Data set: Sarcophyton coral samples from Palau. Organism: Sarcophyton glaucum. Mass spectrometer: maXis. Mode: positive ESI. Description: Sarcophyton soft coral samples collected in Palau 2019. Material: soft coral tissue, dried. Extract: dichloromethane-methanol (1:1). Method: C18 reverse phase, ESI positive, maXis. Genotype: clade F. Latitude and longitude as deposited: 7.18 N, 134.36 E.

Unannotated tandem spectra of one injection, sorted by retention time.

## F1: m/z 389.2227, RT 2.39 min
ProductMz:
389.2217 387.2059 387.1746 359.1776 358.1935 357.1943 341.1976 340.1862 339.1836 313.1706 171.0129 161.0713 133.0737 93.0381
Relative intensity:
999 83 64 80 54 369 51 174 532 53 57 40 61 39

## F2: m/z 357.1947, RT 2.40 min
ProductMz:
357.1931 355.2203 355.1797 341.2024 340.1855 339.1831 253.1794 211.1296 183.0977 169.0785 168.0696 162.9807 109.0690 95.0543
Relative intensity:
703 195 578 72 112 999 118 78 67 112 59 57 66 67

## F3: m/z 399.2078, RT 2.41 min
ProductMz:
399.2055 391.1757 384.1822 358.2003 357.1945 341.2031 340.1841 339.1828 339.1451 338.1673 337.1703 177.0241 173.0767 157.0754
Relative intensity:
999 39 30 67 95 93 69 383 29 29 41 28 26 31

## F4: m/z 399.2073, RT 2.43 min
ProductMz:
399.2061 397.1943 391.1753 383.1792 358.2015 357.1954 341.1968 340.1847 339.1830 337.1622 259.1142 147.0902 129.0405 109.0368
Relative intensity:
999 62 37 39 85 155 189 88 525 40 36 46 47 38

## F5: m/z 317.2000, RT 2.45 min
ProductMz:
197.1127 171.0944 159.0925 157.0774 155.0614 147.0910 145.0757 143.0601 133.0738 131.0582 121.0733 119.0567 105.0391 93.0371
Relative intensity:
629 572 716 932 531 697 970 941 999 631 644 740 947 674

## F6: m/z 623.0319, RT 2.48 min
ProductMz:
623.0325 558.0138 541.0073 540.0038 477.9846 475.9880 457.9771 455.9813 415.9651 413.9718 393.9646 351.9516 331.9444 289.9325
Relative intensity:
999 231 102 814 294 143 58 153 155 73 165 75 94 59

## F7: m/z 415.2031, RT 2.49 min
ProductMz:
415.2029 413.1842 399.2018 395.2101 373.1637 357.1944 356.1837 355.1782 353.1589 339.1766 337.1678 258.9291 149.0688 133.0738
Relative intensity:
999 117 56 103 76 251 107 827 96 103 209 63 52 71

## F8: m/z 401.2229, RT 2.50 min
ProductMz:
401.2236 399.2038 399.1693 384.1796 383.1784 358.1961 343.2041 342.2025 341.1989 339.1837 295.1877 159.0939 107.0548 105.0405
Relative intensity:
999 51 9 7 15 14 10 39 133 21 7 10 9 8

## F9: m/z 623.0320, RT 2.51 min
ProductMz:
623.0316 558.0151 541.0092 540.0026 477.9867 475.9901 457.9761 455.9835 415.9662 413.9678 393.9641 351.9481 331.9456 289.9298
Relative intensity:
999 254 97 756 283 141 55 113 79 102 159 66 72 46

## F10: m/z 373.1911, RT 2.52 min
ProductMz:
373.1915 371.2082 371.1727 357.1910 355.1793 337.1768 255.1220 251.1607 185.1137 170.0826 159.0932 157.0782 145.0739 133.0744
Relative intensity:
999 93 384 115 119 90 88 99 77 74 114 116 127 156

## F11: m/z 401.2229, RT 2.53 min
ProductMz:
401.2231 399.2090 399.1720 383.1704 343.2107 342.2013 341.1993 339.1822 159.0945 107.0566
Relative intensity:
999 22 10 10 6 40 208 16 9 5

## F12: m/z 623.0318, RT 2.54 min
ProductMz:
623.0314 558.0151 541.0077 540.0052 478.9827 477.9852 475.9903 455.9842 415.9660 413.9710 393.9626 353.9446 351.9488 331.9424
Relative intensity:
999 235 90 801 42 311 154 142 102 105 160 45 63 89

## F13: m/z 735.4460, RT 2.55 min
ProductMz:
418.2219 417.2182 403.2282 402.2275 401.2233 400.2114 399.2061 359.2090 358.1957 357.1954 356.1836 355.1805 341.1975 339.1827
Relative intensity:
17 76 37 243 999 11 25 57 14 105 15 47 19 24

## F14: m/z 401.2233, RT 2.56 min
ProductMz:
401.2227 399.2084 385.1885 343.2104 342.2051 341.1976 339.1814 339.1494 145.0773 143.0593 131.0603 129.0438 119.0571 115.9299
Relative intensity:
999 68 12 11 43 181 35 18 11 10 20 10 11 10

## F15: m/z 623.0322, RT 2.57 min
ProductMz:
623.0319 558.0139 541.0070 540.0045 477.9852 475.9898 457.9798 455.9829 415.9674 413.9726 393.9630 353.9439 351.9518 331.9442
Relative intensity:
999 274 136 846 306 176 51 154 88 128 173 45 64 86

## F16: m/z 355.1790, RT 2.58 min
ProductMz:
355.1803 353.1913 353.1620 341.1959 339.1845 337.1738 271.1852 188.9003 181.0816 155.0673 119.0561 109.0718 105.0407 98.9551
Relative intensity:
999 137 257 50 98 111 46 33 32 37 71 36 47 38

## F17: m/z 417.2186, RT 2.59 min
ProductMz:
417.2169 415.2026 399.2095 397.1911 381.1898 359.2079 358.1973 357.1929 356.1843 355.1795 340.1862 339.1830 337.1666 321.1772
Relative intensity:
801 766 183 153 102 109 147 316 162 999 121 183 253 131

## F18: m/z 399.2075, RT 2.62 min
ProductMz:
399.2067 397.2010 391.1735 383.1772 359.2065 357.1944 355.1805 341.1941 341.1585 340.1873 339.1834 215.1257 197.1145 157.0751
Relative intensity:
999 27 13 12 18 24 15 38 22 48 344 12 16 23

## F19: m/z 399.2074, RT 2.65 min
ProductMz:
399.2074 397.1964 381.1978 361.1843 357.1939 341.1999 340.1840 339.1828 321.1734 310.9307 197.1133 159.0959 133.0741 117.0397
Relative intensity:
999 20 12 10 22 43 68 275 12 13 10 9 11 11

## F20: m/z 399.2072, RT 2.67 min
ProductMz:
399.2072 397.2300 397.1889 359.1974 357.1953 341.1951 340.1858 339.1836 229.0163 197.1142 160.0503 131.0577 125.0317 119.0581
Relative intensity:
999 16 41 17 52 64 35 354 16 16 17 17 16 16

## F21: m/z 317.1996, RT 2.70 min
ProductMz:
197.1123 181.0803 171.0940 169.0793 159.0945 157.0767 147.0910 145.0756 143.0597 133.0749 131.0590 119.0567 107.0549 105.0390
Relative intensity:
575 386 465 431 646 671 622 828 563 750 515 596 453 999

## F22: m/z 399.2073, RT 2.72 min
ProductMz:
399.2077 383.1768 359.2032 358.1964 357.1931 341.1966 340.1862 339.1838 303.1424 243.1156 197.1148 171.0969 133.0736 119.0586
Relative intensity:
999 17 8 9 34 24 13 107 18 8 8 11 11 8

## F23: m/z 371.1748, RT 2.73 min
ProductMz:
371.1782 369.1927 356.1820 355.1780 353.1659 345.1996 247.9145 201.0713 197.1141 169.0803 157.0753 145.0746 95.0533 81.0343
Relative intensity:
999 105 70 524 279 88 72 80 86 104 90 69 92 74

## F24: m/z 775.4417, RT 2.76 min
ProductMz:
415.2016 403.2036 402.2282 401.2209 400.2105 399.2075 339.1831
Relative intensity:
14 23 34 119 250 999 11

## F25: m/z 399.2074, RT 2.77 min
ProductMz:
399.2067 357.1950 342.2116 341.1989 340.1860 339.1840 304.1461 303.1466 197.1138 169.0761 143.0639 137.0326 135.0910 119.0579
Relative intensity:
999 12 7 28 33 158 10 15 12 7 8 8 7 8

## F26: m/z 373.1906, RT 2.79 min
ProductMz:
373.1894 371.1742 355.1758 251.1616 195.0943 171.0935 169.0783 159.0934 145.0767 143.0590 133.0735 119.0570 107.0555 105.0396
Relative intensity:
999 383 185 140 191 172 152 134 193 162 194 166 157 223

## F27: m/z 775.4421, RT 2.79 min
ProductMz:
415.2033 413.1870 403.2065 402.2240 401.2232 400.2092 399.2058 398.2088 397.1890 387.1708 385.1947 373.1871 355.1807 339.1784
Relative intensity:
338 59 63 119 401 121 999 48 49 229 111 81 182 58

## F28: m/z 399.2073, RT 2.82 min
ProductMz:
399.2046 357.1931 355.1840 341.1975 339.1836 173.1124 171.0948 163.0874 161.0713 147.0538 145.0749 115.9307 109.0720 109.0332
Relative intensity:
999 122 74 84 284 66 90 68 101 75 118 68 65 72

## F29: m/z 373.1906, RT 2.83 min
ProductMz:
373.1906 371.1762 355.1778 339.1793 314.1304 313.1301 301.1298 257.1394 163.0483 157.0770 135.0551 133.0743 131.0579 105.0387
Relative intensity:
999 552 273 146 172 720 183 109 132 137 118 109 119 121

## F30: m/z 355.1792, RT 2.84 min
ProductMz:
355.1782 353.1933 353.1596 340.1819 339.1831 337.1651 321.1725 199.0440 195.0949 147.0908 145.0772 143.0587 111.0128 105.0397
Relative intensity:
999 53 54 122 965 236 49 42 90 52 42 45 44 63

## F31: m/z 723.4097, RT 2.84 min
ProductMz:
721.3944 389.2209 389.1856 388.2079 388.1748 387.2055 387.1713 374.1944 373.1902 371.1752 358.2001 357.1943 355.1778 313.1303
Relative intensity:
88 118 182 79 117 255 382 186 999 260 95 421 196 111

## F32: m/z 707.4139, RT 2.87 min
ProductMz:
387.2061 387.1714 375.1960 374.1931 373.1902 372.1794 371.1754 359.2026 358.1983 357.1944 356.1835 355.1791 339.1833 313.1281
Relative intensity:
10 12 37 209 999 17 58 29 117 515 53 216 11 19

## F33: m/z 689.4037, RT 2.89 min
ProductMz:
373.1888 359.2036 358.1981 357.1946 356.1826 355.1790 339.1822 338.1706 337.1667
Relative intensity:
27 46 198 999 201 812 20 14 52

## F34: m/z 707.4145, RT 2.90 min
ProductMz:
389.2196 387.2082 377.2175 375.2011 374.1933 373.1903 372.1777 371.1747 358.1975 357.1942 356.1813 355.1790 337.1667 313.1310
Relative intensity:
24 19 20 56 208 999 45 93 57 253 91 251 19 18

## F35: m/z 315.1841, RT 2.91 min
ProductMz:
197.1119 183.0959 181.0792 171.0940 169.0791 159.0929 157.0773 149.0711 145.0752 143.0594 133.0738 131.0581 119.0561 105.0391
Relative intensity:
548 684 519 656 613 649 802 524 943 645 730 735 870 999

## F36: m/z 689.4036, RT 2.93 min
ProductMz:
373.1886 371.1729 359.2078 358.1985 357.1941 356.1830 355.1789 354.1725 353.1635 343.2136 341.1945 340.1909 339.1829 337.1673
Relative intensity:
95 48 69 183 999 80 463 20 56 48 22 30 129 24

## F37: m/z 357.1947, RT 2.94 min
ProductMz:
357.1951 355.1801 340.1851 339.1823 337.1674 295.1230 215.1234 171.0945 159.0947 157.0800 145.0751 143.0587 131.0571 105.0386
Relative intensity:
999 307 83 664 56 54 49 50 84 59 57 62 68 57

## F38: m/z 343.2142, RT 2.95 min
ProductMz:
343.2147 341.2008 267.1601 197.1093 183.0962 173.0721 171.0941 170.0858 157.0777 143.0605 131.0571 119.0557 93.0377 91.0225
Relative intensity:
999 232 103 103 164 109 128 104 171 103 201 175 106 125

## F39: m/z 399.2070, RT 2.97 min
ProductMz:
399.2072 397.1921 385.1851 371.1755 341.1987 340.1884 339.1822 337.1689 197.1152 185.1122 157.0795 119.0574 115.9305 81.0376
Relative intensity:
999 36 15 17 54 65 304 14 15 22 18 14 30 14

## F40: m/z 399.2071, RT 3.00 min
ProductMz:
399.2076 397.1934 385.1922 369.1971 357.1924 341.1650 340.1870 339.1818 337.1672 205.0633 147.0941 121.0713 109.0688 105.0381
Relative intensity:
999 136 53 176 64 128 81 236 102 76 56 47 68 46

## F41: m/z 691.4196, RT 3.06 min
ProductMz:
373.1917 371.1741 360.2119 359.2086 358.1976 357.1945 356.1830 355.2126 355.1777 354.1668 353.1602 341.1958 340.1862 339.1841
Relative intensity:
20 30 22 146 261 999 55 75 251 22 25 35 32 172

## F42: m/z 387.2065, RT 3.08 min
ProductMz:
387.2065 385.1917 385.1530 369.1970 359.1812 357.1582 337.1684 329.1685 311.1567 299.1094 293.1241 187.0888 131.0570 119.0574
Relative intensity:
999 107 39 57 26 23 33 25 26 22 26 22 30 42

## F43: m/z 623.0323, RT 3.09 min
ProductMz:
623.0319 558.0134 541.0087 540.0046 477.9854 475.9905 457.9767 455.9831 415.9656 413.9707 393.9637 351.9484 331.9450 289.9336
Relative intensity:
999 226 86 771 326 154 49 168 120 97 169 56 98 53

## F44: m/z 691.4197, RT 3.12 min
ProductMz:
399.2068 387.2094 373.1891 371.1754 369.1602 359.2099 359.1765 358.1991 357.1952 356.1830 355.2184 355.1781 343.2193 339.1847
Relative intensity:
69 80 51 94 31 88 59 254 999 49 55 222 26 86

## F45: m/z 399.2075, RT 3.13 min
ProductMz:
399.2071 397.1929 357.1943 341.1964 340.1877 339.1833 339.1488 221.1077 209.1151 169.0786 145.0748 144.0552 137.0332 93.0374
Relative intensity:
999 129 10 20 29 175 20 8 8 9 11 21 11 13

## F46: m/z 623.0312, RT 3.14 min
ProductMz:
623.0320 558.0139 541.0038 540.0044 477.9857 475.9880 457.9805 455.9824 415.9654 413.9711 393.9634 351.9512 331.9438 289.9310
Relative intensity:
999 247 91 752 266 188 49 138 89 104 169 61 84 47

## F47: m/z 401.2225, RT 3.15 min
ProductMz:
401.2227 399.2072 359.1760 342.1965 341.1998 340.1856 339.1822 303.1452 243.1194 159.0933 145.0774 131.0578 121.0733 119.0548
Relative intensity:
999 219 7 16 67 11 60 20 7 10 7 8 8 8

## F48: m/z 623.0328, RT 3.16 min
ProductMz:
623.0323 558.0142 541.0084 540.0048 477.9845 475.9889 455.9835 415.9671 413.9716 393.9620 351.9512 331.9427 289.9314 269.9233
Relative intensity:
999 260 108 804 307 158 154 83 119 160 68 72 54 44

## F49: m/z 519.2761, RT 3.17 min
ProductMz:
452.2151 451.2110 305.1406 304.1349 295.1311 268.1371 267.1353 158.0589 157.0553 142.0233 141.0307 140.0268 121.0569 120.0519
Relative intensity:
38 50 79 442 64 64 427 62 904 65 46 989 99 999

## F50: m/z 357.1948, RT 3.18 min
ProductMz:
357.1943 355.1782 340.1857 339.1833 297.1705 251.1640 195.0961 183.0944 181.0789 169.0783 157.0769 143.0587 131.0582 105.0397
Relative intensity:
999 152 83 411 56 68 68 77 67 60 66 56 56 72

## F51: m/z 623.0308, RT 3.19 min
ProductMz:
623.0312 558.0146 541.0102 540.0037 478.9807 477.9863 475.9883 457.9833 455.9818 415.9670 413.9722 393.9637 331.9410 289.9302
Relative intensity:
999 206 86 723 41 266 143 53 140 102 104 155 67 47

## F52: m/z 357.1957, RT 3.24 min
ProductMz:
357.1929 355.1800 251.1627 197.1116 195.0958 181.0800 169.0807 159.0939 157.0788 145.0739 143.0590 131.0584 119.0576 105.0381
Relative intensity:
999 877 160 177 206 208 142 168 138 165 243 184 135 136

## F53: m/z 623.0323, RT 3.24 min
ProductMz:
623.0330 558.0156 541.0063 540.0042 478.9846 477.9852 475.9896 457.9831 455.9824 415.9672 413.9713 393.9638 351.9514 331.9442
Relative intensity:
999 250 100 788 46 340 174 67 175 89 142 144 56 103

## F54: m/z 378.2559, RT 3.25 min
ProductMz:
334.1989 333.1959 301.1679 283.1558 273.1711 205.1032 203.0869 191.0864 189.0699 177.0694 165.0682 163.0523 151.0505 135.0546
Relative intensity:
153 895 493 370 306 208 697 225 197 420 999 863 415 170

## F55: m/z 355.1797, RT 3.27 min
ProductMz:
355.1786 353.2602 353.1681 339.1863 209.1124 181.0807 171.0924 159.0932 157.0767 147.0943 143.0589 133.0768 119.0573 105.0385
Relative intensity:
999 82 82 106 88 90 75 63 62 62 87 64 95 89

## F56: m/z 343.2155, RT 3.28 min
ProductMz:
343.2148 341.1984 185.1097 183.0981 181.0812 171.0937 159.0946 149.0715 133.0744 131.0573 110.0289 107.0562 105.0394 95.0546
Relative intensity:
999 168 91 77 76 87 85 107 118 74 72 66 67 82

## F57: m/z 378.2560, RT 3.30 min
ProductMz:
333.1952 301.1681 283.1522 273.1720 203.0884 197.1142 177.0678 165.0677 163.0513 151.0495 145.0777 131.0579 119.0573 107.0558
Relative intensity:
741 404 342 338 431 280 378 999 670 275 296 332 290 265

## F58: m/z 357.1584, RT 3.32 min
ProductMz:
357.1584 355.1780 298.1377 297.1339 251.1632 209.1137 197.1126 195.0951 181.0793 171.0949 169.0787 157.0784 145.0761 119.0561
Relative intensity:
935 124 130 999 69 63 97 83 69 83 59 94 68 60

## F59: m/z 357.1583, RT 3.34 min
ProductMz:
357.1581 355.1787 315.1446 298.1371 297.1338 257.1382 197.1120 195.0967 183.0958 169.0788 159.0931 157.0766 145.0751 119.0566
Relative intensity:
782 37 29 151 999 62 34 34 30 32 25 29 28 29

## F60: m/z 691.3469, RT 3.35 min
ProductMz:
359.1650 358.1619 357.1586 355.1803 298.1378 297.1340
Relative intensity:
28 222 999 25 40 216

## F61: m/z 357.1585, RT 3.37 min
ProductMz:
357.1589 355.1790 298.1366 297.1345 257.1369 251.1656 197.1128 161.0717 157.0782 145.0749 131.0590 121.0369 119.0560 105.0384
Relative intensity:
834 152 133 999 55 45 56 43 41 49 45 42 45 44

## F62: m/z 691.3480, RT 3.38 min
ProductMz:
385.1895 373.1906 359.2097 359.1690 358.1613 357.1908 357.1585 356.1802 355.2191 355.1784 353.1612 343.2113 298.1385 297.1357
Relative intensity:
81 87 112 47 261 266 999 74 32 193 42 55 61 260

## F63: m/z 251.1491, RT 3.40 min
ProductMz:
251.1457 219.1221 210.1338 209.1351 191.1230 177.1050 173.1090 137.0330 136.0593 135.0537 121.0713 107.0553 98.9449 91.0188
Relative intensity:
73 142 72 711 191 60 81 147 145 999 62 84 153 64

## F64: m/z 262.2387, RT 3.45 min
ProductMz:
262.2383 175.1259 161.1086 159.0933 147.0921 133.0748 121.0723 119.0566 109.0705 107.0553 105.0388 95.0531 93.0374 81.0351
Relative intensity:
999 108 536 101 231 268 109 377 156 168 308 129 126 119

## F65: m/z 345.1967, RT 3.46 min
ProductMz:
343.2144 343.1805 285.1720 267.1600 197.1118 187.0915 173.0736 169.0788 159.0925 159.0562 157.0777 149.0715 147.0551 133.0750
Relative intensity:
999 279 498 360 272 341 301 537 399 362 434 290 268 297

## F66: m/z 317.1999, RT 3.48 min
ProductMz:
173.1100 171.0944 169.0785 159.0935 157.0771 147.0910 145.0763 143.0588 133.0742 131.0585 121.0724 119.0573 107.0563 105.0392
Relative intensity:
466 517 427 654 595 539 999 602 805 546 484 759 583 786

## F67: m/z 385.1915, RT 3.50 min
ProductMz:
385.1906 383.1761 369.1954 367.1823 357.1905 341.1979 341.1688 325.2059 323.1515 147.0979 143.0591 133.0741 105.0395 84.9247
Relative intensity:
999 103 48 52 45 70 45 52 64 41 32 44 58 42

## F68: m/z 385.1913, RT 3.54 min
ProductMz:
385.1904 383.1727 367.1784 359.1792 357.1938 355.1805 345.2300 342.2046 341.1963 329.1649 325.1988 311.1483 121.0357 107.0550
Relative intensity:
999 189 75 41 28 25 30 20 48 22 25 21 25 31

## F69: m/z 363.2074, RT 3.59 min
ProductMz:
361.2260 285.1740 267.1596 213.1098 211.1300 197.1123 187.0904 183.0960 169.0784 159.0939 157.0781 145.0764 133.0745 107.0553
Relative intensity:
437 676 965 449 540 494 564 591 999 518 458 616 497 554

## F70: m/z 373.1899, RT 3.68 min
ProductMz:
373.1911 371.2119 371.1744 329.1626 297.1726 251.1632 209.1168 159.0934 157.0767 147.0926 133.0748 131.0590 119.0579 105.0388
Relative intensity:
999 69 104 116 99 54 61 66 83 94 74 80 90 62

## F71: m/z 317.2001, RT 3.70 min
ProductMz:
183.0956 171.0950 169.0794 159.0931 157.0773 147.0907 145.0762 143.0593 133.0738 131.0584 121.0724 119.0566 107.0549 105.0387
Relative intensity:
587 643 540 799 708 733 903 585 999 744 527 877 544 919

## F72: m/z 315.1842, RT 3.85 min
ProductMz:
199.0924 185.1131 183.0949 173.1114 171.0947 169.0786 157.0757 145.0753 143.0589 133.0751 131.0580 119.0568 107.0552 105.0386
Relative intensity:
606 639 750 572 810 726 956 825 765 898 654 709 622 999

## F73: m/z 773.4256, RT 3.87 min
ProductMz:
401.2187 400.2108 399.2073 398.1947 397.1917 395.1787 381.1972 379.1797 339.1837 337.1684 319.1551
Relative intensity:
60 229 999 57 209 12 29 24 33 23 11

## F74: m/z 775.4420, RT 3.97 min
ProductMz:
443.2350 403.2384 402.2240 401.2204 400.2110 399.2073 398.1937 397.1908 382.1995 381.1957 339.1835 321.1723
Relative intensity:
10 11 19 105 254 999 18 77 21 89 40 43

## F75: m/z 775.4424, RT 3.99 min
ProductMz:
443.2347 403.2381 402.2251 401.2211 400.2109 399.2070 398.1970 397.1919 385.1915 382.2009 381.1953 339.1836 322.1774 321.1718
Relative intensity:
17 63 18 107 235 999 30 107 61 26 137 47 19 87

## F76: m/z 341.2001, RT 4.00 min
ProductMz:
341.1991 339.1842 207.0986 197.1109 183.0948 169.0789 157.0768 133.0745 130.0584 129.0432 119.0559 117.0413 107.0555 84.0467
Relative intensity:
999 443 229 302 156 178 275 165 282 170 157 168 153 201

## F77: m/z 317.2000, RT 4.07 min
ProductMz:
227.1254 215.1245 201.1079 197.1127 183.0958 169.0781 159.0930 157.0776 147.0917 145.0759 133.0744 131.0580 119.0570 105.0391
Relative intensity:
765 683 759 746 900 790 866 922 926 828 999 819 803 904

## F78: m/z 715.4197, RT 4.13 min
ProductMz:
402.2258 401.2215 400.2106 399.2068 398.1953 397.1918 381.1955 343.2150 341.1934 340.1867 339.1834 337.1675 321.1710
Relative intensity:
15 73 75 311 117 470 13 16 34 228 999 18 12

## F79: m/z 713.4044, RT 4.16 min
ProductMz:
401.2215 400.2113 399.2065 398.1960 397.1917 385.1910 381.1953 343.2135 341.1958 340.1873 339.1833 337.1690 321.1723 297.1743
Relative intensity:
20 41 200 130 500 15 12 26 55 230 999 21 12 12

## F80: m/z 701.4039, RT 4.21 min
ProductMz:
387.1964 386.1943 385.1908 357.1938 353.1630 341.1990 340.1863 339.1833
Relative intensity:
33 228 999 13 17 26 22 111

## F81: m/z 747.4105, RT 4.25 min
ProductMz:
401.2230 399.2076 397.1928 387.2010 386.1943 385.1909 383.1598 373.1904 372.2143 371.2109 357.1965 355.1797 353.1636 295.0660
Relative intensity:
50 99 143 50 273 999 60 75 52 192 52 49 48 115

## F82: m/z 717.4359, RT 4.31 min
ProductMz:
403.2321 402.2260 401.2232 399.2072 397.1912 389.1852 385.1918 372.2143 371.2113 353.1640 343.2143 341.1932 340.1869 339.1839
Relative intensity:
30 121 543 116 31 44 51 27 127 36 84 41 260 999

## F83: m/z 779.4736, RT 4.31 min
ProductMz:
413.1872 403.2307 402.2269 401.2232 400.2113 399.2076 398.1952 397.1911 389.1862 385.1908 383.2118 341.1953 340.1866 339.1834
Relative intensity:
22 51 296 999 43 145 23 38 41 13 27 11 11 41

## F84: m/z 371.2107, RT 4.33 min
ProductMz:
371.2110 369.1953 355.1817 353.1991 313.1691 183.0966 181.0802 161.0730 159.0929 155.0627 145.0785 143.0587 119.0572 105.0388
Relative intensity:
999 427 31 77 29 30 27 26 32 29 26 27 25 39

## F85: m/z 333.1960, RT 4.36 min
ProductMz:
211.1291 197.1132 183.0955 159.0925 157.0774 155.0615 147.0915 145.0758 143.0604 133.0738 131.0583 119.0569 107.0558 105.0390
Relative intensity:
634 635 782 850 985 561 813 811 595 837 999 711 841 882

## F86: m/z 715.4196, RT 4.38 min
ProductMz:
401.2180 401.1570 400.2105 399.2070 398.1954 397.1911 382.1992 381.1959 341.1964 341.1628 340.1866 339.1836 322.1759 321.1717
Relative intensity:
61 12 254 999 14 47 34 152 19 21 36 169 25 109

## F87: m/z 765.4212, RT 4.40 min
ProductMz:
451.1581 447.2304 401.2176 400.2093 399.2082 397.1950 391.1878 390.1895 389.1861 388.1735 387.1709 385.1920 355.1483 339.1827
Relative intensity:
129 62 44 94 395 75 65 206 999 54 275 43 42 107

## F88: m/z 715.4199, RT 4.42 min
ProductMz:
403.2379 401.2192 401.1581 400.2107 399.2072 398.1941 397.1913 391.1733 381.1956 373.1596 355.1772 340.1871 339.1833 321.1725
Relative intensity:
60 80 46 250 999 21 88 24 57 28 27 59 280 41

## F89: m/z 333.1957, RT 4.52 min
ProductMz:
201.1075 179.0847 159.0932 151.0873 147.0916 145.0754 143.0595 135.0537 133.0744 131.0585 119.0566 109.0713 107.0553 105.0387
Relative intensity:
418 407 399 624 564 671 436 616 534 528 521 999 812 572

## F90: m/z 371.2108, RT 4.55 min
ProductMz:
371.2106 369.1956 268.2501 197.1124 159.0925 157.0780 149.0705 145.0760 133.0725 131.0594 123.0519 121.0359 119.0554 105.0387
Relative intensity:
999 72 35 41 53 33 31 25 30 41 23 25 37 33

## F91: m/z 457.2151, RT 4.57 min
ProductMz:
457.2147 399.1980 398.1952 397.1916 353.2010 338.1707 337.1680 293.1766 211.1306 207.0800 175.0882 145.0390 133.0763 131.0594
Relative intensity:
902 56 256 999 40 139 740 40 48 39 69 33 49 36
